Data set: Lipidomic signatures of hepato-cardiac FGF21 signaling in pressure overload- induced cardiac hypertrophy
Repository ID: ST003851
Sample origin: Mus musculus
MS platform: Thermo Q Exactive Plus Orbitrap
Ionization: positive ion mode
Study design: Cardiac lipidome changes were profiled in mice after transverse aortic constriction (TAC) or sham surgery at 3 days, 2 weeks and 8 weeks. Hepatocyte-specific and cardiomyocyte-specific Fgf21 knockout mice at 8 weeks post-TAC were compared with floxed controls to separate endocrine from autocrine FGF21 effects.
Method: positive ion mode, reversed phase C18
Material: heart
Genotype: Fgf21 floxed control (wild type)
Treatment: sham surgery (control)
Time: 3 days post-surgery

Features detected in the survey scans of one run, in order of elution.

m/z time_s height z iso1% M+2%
1370.9552 575 2.6e5 1 89 -
152.0617 575 2.4e5 - - -
787.3204 575 2.0e5 - - -
161.1070 575 1.5e5 - - -
706.4950 575 1.2e5 - - -
740.5209 575 1.2e5 - - -
192.0629 575 7.3e4 - - -
721.5061 576 1.3e6 - - -
778.5552 576 1.2e6 1 53 -
707.4912 576 1.2e6 - - -
694.4945 576 5.2e5 1 61 24
824.5559 576 4.3e5 1 52 -
685.4347 576 3.7e5 1 40 -
251.0461 576 1.9e5 - - -
628.7824 576 1.7e5 - - -
1325.8978 576 1.7e5 1 104 -
783.5788 576 1.5e5 - - -
275.2767 576 7.1e4 - - -
844.6527 578 1.2e6 1 55 15
224.1276 578 1.0e6 - - -
169.1696 578 9.3e5 - - -
856.5779 578 1.4e5 - - -
185.9830 578 1.4e5 - - -
195.1376 578 9.0e4 - - -
153.0695 578 8.9e4 - - -
181.1219 578 7.7e4 - - -
167.1539 579 9.8e5 - - -
171.1852 579 8.4e5 - - -
830.6364 579 2.6e5 - - -
240.2429 579 1.9e5 - - -
175.1226 579 1.4e5 - - -
582.5922 579 9.1e4 - - -
160.1328 579 7.5e4 - - -
162.1276 579 7.3e4 - - -
738.5438 581 1.5e6 1 45 -
629.1170 581 2.1e5 - - -
833.5857 581 1.7e5 - - -
227.1749 581 7.1e4 - - -
1486.0794 582 1.7e5 1 123 77
195.1223 582 1.5e5 - - -
800.6134 582 1.4e5 - - -
198.1485 582 8.8e4 - - -
224.1275 583 1.3e6 - - -
180.1379 583 1.5e5 - - -
715.5455 583 1.0e5 - - -
627.5068 583 9.8e4 - - -
564.5349 583 8.6e4 - - -
193.1221 583 8.4e4 - - -
171.1852 584 8.4e5 - - -
792.5871 584 5.0e5 - - -
629.4512 584 1.3e5 - - -
404.2633 584 9.4e4 - - -
194.3716 584 8.8e4 - - -
163.0752 585 2.1e5 - - -
883.6872 585 1.5e5 - - -
737.5793 585 1.4e5 - - -
290.1590 585 1.4e5 - - -
732.5894 585 1.3e5 - - -
777.6166 585 1.1e5 - - -
269.2107 585 8.3e4 - - -
791.5378 586 7.6e5 - - -
784.5844 586 4.6e5 1 55 -
714.5439 586 2.8e5 - - -
631.5661 586 2.2e5 1 48 -
776.6164 586 2.1e5 1 33 -
844.6360 586 1.7e5 - - -
732.6088 586 1.7e5 - - -
906.6465 586 1.3e5 - - -
192.2607 586 9.3e4 - - -
638.6087 586 8.2e4 - - -
834.5841 587 1.4e6 - - -
869.6732 587 1.1e6 1 55 18
906.6694 587 5.7e5 - - -
537.5350 587 5.6e5 1 40 -
851.6073 587 4.4e5 1 34 -
758.6062 587 3.8e5 1 51 -
855.6390 587 2.3e5 1 56 -
869.6520 587 2.0e5 - - -
783.6353 587 1.8e5 - - -
192.2629 587 1.8e5 - - -
754.5682 587 1.5e5 - - -
194.3740 587 1.5e5 - - -
827.6263 587 1.3e5 - - -
841.6422 587 1.3e5 - - -
334.1853 587 9.0e4 - - -
194.4970 587 8.9e4 - - -
201.7732 587 8.8e4 - - -
194.4951 587 7.3e4 - - -
855.6569 588 1.5e6 1 59 19
874.6317 588 4.3e5 1 63 25
628.5158 588 2.4e5 - - -
628.5014 588 2.1e5 - - -
764.5251 588 1.7e5 - - -
341.3042 588 1.7e5 - - -
721.5842 588 1.7e5 - - -
769.2497 588 1.6e5 - - -
893.6570 588 1.3e5 - - -
861.6182 588 1.2e5 - - -
392.2869 588 1.1e5 - - -
171.1853 589 7.0e5 - - -
750.5441 589 2.8e5 1 35 -
627.4972 589 2.4e5 - - -
826.6063 589 1.4e5 - - -
806.5085 589 1.2e5 - - -
195.1222 589 1.1e5 - - -
768.3165 589 9.8e4 - - -
244.1903 589 8.7e4 - - -
232.1539 589 7.5e4 - - -
206.1021 589 7.2e4 - - -
790.5736 590 4.6e5 - - -
771.6191 590 3.3e5 1 68 -
1486.1199 590 3.1e5 1 93 60
743.5802 590 1.0e5 - - -
297.2417 590 9.6e4 - - -
790.5345 591 1.5e6 - - -
777.6463 591 7.4e5 1 36 -
907.6713 591 3.9e5 - - -
793.5906 591 2.8e5 - - -
765.5291 591 1.1e5 - - -
668.6194 591 9.1e4 1 55 -
803.6627 591 8.1e4 - - -
835.5865 592 7.7e5 - - -
830.5678 592 3.8e5 1 68 -
567.7283 592 1.4e5 - - -
1284.8212 592 1.1e5 - - -
703.5754 592 9.1e4 - - -
358.3673 592 8.2e4 - - -
390.2844 592 7.9e4 - - -
759.6375 592 7.7e4 - - -
336.2008 592 7.4e4 - - -
180.1016 593 7.6e4 - - -
167.1541 594 9.8e5 - - -
653.5501 594 4.0e5 1 54 20
540.5344 594 2.6e5 1 37 -
895.6902 594 1.8e5 - - -
195.1377 594 8.5e4 - - -
376.2686 594 7.9e4 - - -
881.6722 595 2.9e5 1 61 -
892.6522 595 2.2e5 - - -
816.5509 597 7.1e5 1 50 10
337.2730 597 2.5e5 - - -
822.5984 597 2.0e5 1 69 -
608.5248 597 1.7e5 1 46 -
868.6532 597 1.3e5 - - -
737.5471 597 8.1e4 - - -
796.6210 599 1.2e6 1 50 13
662.5715 599 5.6e5 1 38 -
870.5977 599 5.3e5 1 48 19
617.5136 599 4.1e5 1 43 -
845.6565 599 2.4e5 1 25 -
676.5873 599 2.2e5 1 53 -
833.5861 599 1.4e5 - - -
740.5567 599 1.4e5 1 44 -
599.5032 599 1.1e5 - - -
214.2274 599 1.0e5 - - -
661.5511 599 9.5e4 - - -
806.6361 599 9.0e4 - - -
378.2478 599 7.9e4 - - -
639.4957 600 8.0e5 1 43 -
186.0579 600 6.0e5 - - -
624.6400 600 3.4e5 - - -
655.4695 600 2.6e5 1 50 -
856.5811 600 2.3e5 1 59 -
839.6351 600 1.6e5 - - -
767.6037 600 1.3e5 - - -
824.5579 600 1.2e5 1 52 -
828.5509 602 1.9e5 1 46 -
392.2635 602 7.2e4 - - -
812.6577 602 1.7e5 1 51 -
596.6090 602 1.0e5 - - -
418.2792 602 1.0e5 - - -
710.5195 602 9.0e4 - - -
334.2215 602 8.7e4 - - -
362.2529 602 8.4e4 - - -
420.2585 602 7.8e4 - - -
366.2478 602 7.6e4 - - -
171.1853 604 9.3e5 - - -
716.5079 604 3.6e5 2 80 -
478.0069 604 1.3e5 3 88 -
582.5929 604 1.0e5 - - -
814.5359 604 9.9e4 1 76 -
348.2373 604 9.5e4 - - -
374.2530 604 9.1e4 - - -
707.4920 604 9.0e4 - - -
1432.0061 604 8.6e4 1 99 -
772.5860 604 7.5e5 1 47 -
842.6034 604 3.9e5 1 62 14
728.5599 604 2.4e5 1 56 -
804.5911 604 1.8e5 - - -
364.2322 604 1.0e5 - - -
884.6132 605 2.7e5 1 60 19
815.6350 605 1.1e5 - - -
766.5745 606 3.2e5 1 58 -
300.1438 606 7.1e4 - - -
802.6442 607 1.9e5 - - -
920.6849 607 1.6e5 1 58 -
788.5178 607 8.8e4 - - -
874.5718 607 8.1e4 - - -
766.5365 608 9.7e5 1 49 -
858.5973 608 6.2e5 1 65 -
826.6232 608 2.3e5 - - -
858.5776 608 1.1e5 1 49 -
714.5436 609 7.5e5 1 40 12
846.6364 609 4.9e5 1 53 -
747.5998 609 3.6e5 - - -
606.9218 609 1.3e5 - - -
639.6593 609 1.2e5 - - -
210.1963 609 1.1e5 - - -
606.4197 609 8.6e4 - - -
782.5101 609 7.9e4 - - -
430.3886 609 7.5e4 - - -
894.6688 611 5.5e5 - - -
832.6588 611 1.8e5 - - -
896.6752 611 9.6e4 - - -
764.5599 611 8.8e4 - - -
604.5142 611 8.6e4 - - -
438.2975 611 7.2e4 - - -
1488.0970 612 1.8e6 1 88 48
845.6722 612 3.3e5 1 50 -
852.6375 612 1.3e5 - - -
831.6409 612 1.2e5 - - -
880.6527 612 1.0e5 - - -
775.5892 614 1.6e6 - - -
603.5343 614 1.1e6 1 45 10
797.6515 614 6.0e5 1 57 20
888.6465 614 2.1e5 1 56 -
493.3382 614 1.3e5 - - -
703.5749 614 1.1e5 - - -
372.2223 614 1.0e5 - - -
894.6460 614 8.5e4 - - -
874.6305 614 8.3e4 - - -
184.0731 616 1.6e6 1 6 -
895.6720 616 3.6e5 - - -
831.6582 616 3.0e5 - - -
606.6701 616 2.0e5 - - -
759.5519 616 1.3e5 - - -
1464.1330 616 1.1e5 1 84 -
172.1523 616 9.7e4 - - -
603.4922 616 8.1e4 - - -
635.5394 618 1.5e6 1 42 14
526.2922 618 1.2e6 1 28 -
508.2815 618 9.6e5 1 33 -
877.6783 618 9.5e5 1 57 15
790.5739 618 4.6e5 1 60 -
392.2917 618 3.2e5 1 27 -
385.2728 618 3.1e5 1 28 -
871.6712 618 3.0e5 - - -
194.2634 618 2.0e5 - - -
759.5347 618 1.8e5 - - -
710.5720 618 1.4e5 - - -
815.5168 618 1.2e5 - - -
198.5685 618 1.0e5 - - -
758.5273 618 1.0e5 - - -
201.4357 618 8.3e4 - - -
604.5040 618 8.2e4 - - -
603.5066 618 7.4e4 - - -
870.6472 618 7.2e4 - - -
863.6618 619 1.6e6 1 55 16
224.1278 619 1.5e6 1 14 -
829.6780 619 4.2e5 1 46 -
891.6938 619 1.6e5 - - -
758.5497 619 1.6e5 - - -
658.1178 619 1.6e5 - - -
180.1379 619 1.1e5 - - -
219.1376 619 7.9e4 - - -
1496.1393 620 3.3e5 1 73 -
657.7840 620 3.1e5 - - -
502.3157 620 1.7e5 - - -
985.6691 620 1.6e5 2 103 -
493.8398 620 1.2e5 - - -
777.2648 620 9.4e4 - - -
355.2831 620 8.1e4 - - -
775.8451 620 8.0e4 - - -
508.2725 620 7.6e4 - - -
534.5239 621 6.1e5 1 37 -
814.5146 621 1.8e5 - - -
877.6568 621 1.4e5 1 73 -
764.6167 621 1.0e5 - - -
833.6576 621 8.0e4 - - -
552.5345 622 9.2e5 1 35 -
823.6394 622 2.3e5 - - -
840.6377 622 1.5e5 - - -
508.8967 622 1.0e5 2 81 -
596.5726 622 8.8e4 - - -
639.6404 622 8.3e4 - - -
870.6685 623 6.1e5 - - -
657.4496 623 1.9e5 1 48 -
493.5887 623 1.1e5 - - -
856.6520 623 1.0e5 1 70 -
195.1378 623 7.6e4 - - -
798.5405 625 1.7e6 1 50 -
638.6558 625 2.0e5 - - -
833.4770 625 1.0e5 - - -
908.6887 625 7.4e4 - - -
540.5348 625 1.5e5 1 43 -
239.1275 625 7.6e4 - - -
770.6071 626 1.3e6 1 47 9
194.1174 626 4.8e5 - - -
1087.7376 626 4.2e5 1 78 36
685.5606 626 1.3e5 - - -
1174.8435 626 1.2e5 1 67 -
399.3465 626 7.3e4 - - -
665.5507 627 2.0e5 1 50 -
893.6737 627 2.0e5 - - -
625.6436 627 1.4e5 - - -
1109.7203 627 1.2e5 1 78 -
772.5865 627 9.5e4 - - -
844.5235 627 8.9e4 - - -
1188.8582 627 7.1e4 1 80 -
162.0759 629 2.1e5 - - -
957.6741 629 1.4e5 1 78 -
907.6900 629 1.4e5 - - -
1145.7908 629 8.4e4 - - -
892.6534 630 1.0e5 1 66 -
596.6089 630 8.6e4 - - -
828.5508 630 8.3e5 1 47 8
195.1225 630 1.6e5 - - -
584.5611 630 1.3e5 - - -
868.6533 630 9.4e4 1 52 -
169.1698 631 8.9e5 - - -
742.5737 631 2.6e5 1 43 -
1237.8149 631 1.5e5 1 76 36
882.6691 633 2.5e5 1 65 -
329.0048 633 7.2e4 - - -
313.2732 636 2.6e5 - - -
641.5144 636 1.1e5 1 58 -
842.6041 636 7.6e4 - - -
846.5979 636 4.4e5 1 53 -
742.6352 636 1.7e5 1 58 -
663.4963 637 1.2e6 1 43 8
686.5724 637 1.0e6 1 46 11
700.5879 637 4.7e5 1 44 11
679.4702 637 3.5e5 1 32 -
685.5503 637 1.4e5 1 49 -
804.6596 637 1.2e5 - - -
728.6197 637 7.6e4 - - -
856.5823 639 1.8e5 1 55 -
706.5388 639 8.5e4 - - -
790.5374 639 8.0e4 - - -
768.5889 640 3.8e5 1 47 -
872.6141 640 1.8e5 1 51 -
820.5234 640 1.2e5 1 53 -
814.5348 640 7.7e4 - - -
371.2803 641 1.7e5 2 48 -
851.6182 641 1.2e5 - - -
676.5282 642 4.8e5 1 42 9
741.5556 642 3.3e5 1 41 28
660.5574 643 3.9e5 1 42 -
768.6355 643 1.9e5 1 50 -
225.2089 643 1.2e5 - - -
665.5131 643 1.1e5 1 52 -
836.5446 643 7.4e4 - - -
171.1854 643 9.8e5 - - -
460.2686 643 1.3e5 - - -
772.6216 643 1.2e5 - - -
853.6416 643 9.3e4 - - -
211.1934 645 1.1e5 - - -
195.1226 646 1.5e5 - - -
473.2645 647 9.2e4 - - -
784.5753 647 7.8e4 - - -
754.5757 647 4.0e5 1 46 -
822.5394 647 1.0e5 1 48 -
800.5574 649 7.9e5 1 47 -
705.4858 649 1.4e5 - - -
560.5401 649 9.7e4 - - -
885.6172 649 7.9e4 - - -
828.5904 649 7.6e4 - - -
689.5119 651 3.6e5 1 54 -
578.5509 651 1.8e5 1 39 -
865.6789 651 1.0e5 1 56 -
712.5876 652 4.2e5 1 47 -
339.2888 652 9.3e4 - - -
684.5568 654 1.7e6 1 46 6
726.6032 654 2.4e5 1 50 -
804.5908 654 1.5e5 1 56 -
711.5672 654 1.3e5 1 44 -
839.5361 654 8.7e4 - - -
768.6512 654 7.9e4 - - -
178.1225 655 2.0e5 - - -
195.1225 655 1.5e5 - - -
793.5409 655 7.4e4 - - -
816.5505 655 1.6e6 - - -
747.6379 655 1.5e5 1 51 -
852.6200 656 1.0e5 - - -
942.6578 656 9.5e4 1 61 -
1496.1037 657 1.2e5 1 74 -
352.2324 657 9.3e4 - - -
460.2900 657 7.0e4 - - -
817.5540 658 7.1e5 1 30 -
881.6737 658 3.3e5 - - -
724.5249 658 2.7e5 - - -
895.6896 658 2.1e5 - - -
178.1589 658 1.6e5 - - -
838.5329 658 1.6e5 - - -
832.5264 658 1.3e5 - - -
654.5546 658 1.1e5 - - -
851.4871 658 9.5e4 - - -
732.5545 659 2.3e5 1 48 -
434.2744 659 7.4e4 - - -
832.6206 660 7.6e4 - - -
